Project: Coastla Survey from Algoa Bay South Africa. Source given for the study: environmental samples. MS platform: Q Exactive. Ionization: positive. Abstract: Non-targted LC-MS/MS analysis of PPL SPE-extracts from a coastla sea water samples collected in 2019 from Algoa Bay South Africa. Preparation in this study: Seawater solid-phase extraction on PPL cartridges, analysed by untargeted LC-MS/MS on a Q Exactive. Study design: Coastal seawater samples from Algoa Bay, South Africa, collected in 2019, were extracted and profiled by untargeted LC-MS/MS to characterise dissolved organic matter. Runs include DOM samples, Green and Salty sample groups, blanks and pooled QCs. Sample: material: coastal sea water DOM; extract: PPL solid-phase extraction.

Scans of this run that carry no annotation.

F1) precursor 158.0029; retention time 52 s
(78.998 202)
(97.008 554)
(106.992 874)
(111.969 35)
(125.003 1000)
(129.979 10)
(130.008 17)
(148.018 14)
(158.003 23)

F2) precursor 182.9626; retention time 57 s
(84.960 24)
(90.948 79)
(112.967 38)
(113.964 1000)
(117.991 59)
(118.992 154)
(131.974 313)
(133.981 19)
(136.001 32)
(137.002 77)
(141.958 174)
(142.035 21)
(145.989 29)
(147.991 16)
(149.008 23)
(154.908 16)
(156.997 26)
(159.969 140)

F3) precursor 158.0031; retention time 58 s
(78.998 222)
(97.008 560)
(106.992 922)
(111.969 41)
(114.954 24)
(116.000 17)
(123.959 144)
(125.003 1000)
(130.008 20)
(130.017 20)
(132.964 321)
(134.960 18)
(136.984 13)
(141.970 344)
(143.967 15)
(145.989 15)
(150.975 32)
(158.003 26)

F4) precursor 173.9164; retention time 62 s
(90.904 83)
(91.904 674)
(98.060 41)
(100.025 80)
(104.908 102)
(109.914 40)
(128.019 411)
(132.890 268)
(132.903 840)
(132.930 409)
(146.030 51)
(149.008 50)
(149.940 88)
(150.900 250)
(150.914 122)
(150.941 1000)
(168.911 91)
(168.951 84)

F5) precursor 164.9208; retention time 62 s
(82.014 41)
(83.015 81)
(84.960 31)
(100.025 239)
(101.025 519)
(104.107 25)
(105.902 59)
(118.035 46)
(119.019 152)
(119.036 123)
(123.959 56)
(124.024 25)
(132.964 168)
(137.030 24)
(141.970 345)
(142.035 176)
(150.975 62)
(164.920 1000)

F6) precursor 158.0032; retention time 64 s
(78.998 213)
(84.960 161)
(97.008 543)
(98.976 18)
(102.971 34)
(106.992 904)
(111.969 30)
(116.986 27)
(123.959 110)
(125.003 1000)
(130.008 19)
(132.964 266)
(134.996 25)
(140.107 17)
(141.970 335)
(143.966 20)
(150.975 40)
(158.003 26)

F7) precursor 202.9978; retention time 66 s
(80.948 80)
(82.014 111)
(82.945 57)
(84.960 101)
(100.025 479)
(102.903 221)
(118.035 75)
(120.878 888)
(143.929 66)
(147.991 173)
(156.997 194)
(161.940 1000)
(179.917 98)
(179.950 941)
(179.980 384)
(184.956 84)
(197.926 129)
(197.991 251)

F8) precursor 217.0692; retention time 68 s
(80.948 148)
(84.960 517)
(102.903 183)
(102.971 96)
(134.853 224)
(134.887 220)
(152.897 133)
(161.940 1000)
(163.986 181)
(175.879 137)
(179.950 809)
(181.997 97)
(184.956 86)
(193.890 492)
(193.979 400)
(193.997 169)
(212.007 90)
(217.068 438)

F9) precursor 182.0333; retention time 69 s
(76.964 11)
(96.972 15)
(99.980 83)
(112.967 126)
(117.946 19)
(117.991 1000)
(130.977 44)
(135.956 21)
(136.001 512)
(140.962 35)
(141.006 90)
(156.997 15)
(158.972 36)
(159.017 46)
(163.938 21)

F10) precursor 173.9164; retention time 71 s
(90.904 80)
(91.904 659)
(100.025 100)
(105.004 85)
(113.964 190)
(117.991 109)
(118.992 423)
(128.019 536)
(131.974 72)
(132.890 124)
(132.903 429)
(132.930 365)
(137.002 238)
(149.940 84)
(150.900 135)
(150.913 74)
(150.941 1000)
(168.951 90)

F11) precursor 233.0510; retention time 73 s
(80.948 1000)
(84.960 235)
(118.881 403)
(129.003 243)
(131.019 160)
(143.019 239)
(147.014 260)
(155.019 304)
(159.014 291)
(173.029 373)
(177.918 163)
(186.958 250)
(195.928 183)
(204.969 188)
(208.955 116)
(209.956 805)
(218.984 133)
(233.050 413)

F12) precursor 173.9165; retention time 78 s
(91.904 499)
(100.025 179)
(105.004 148)
(110.009 112)
(113.964 618)
(117.991 136)
(118.992 499)
(119.019 146)
(128.019 1000)
(131.974 200)
(132.890 156)
(132.903 332)
(132.930 324)
(136.001 85)
(137.002 289)
(146.030 114)
(150.900 109)
(150.941 711)
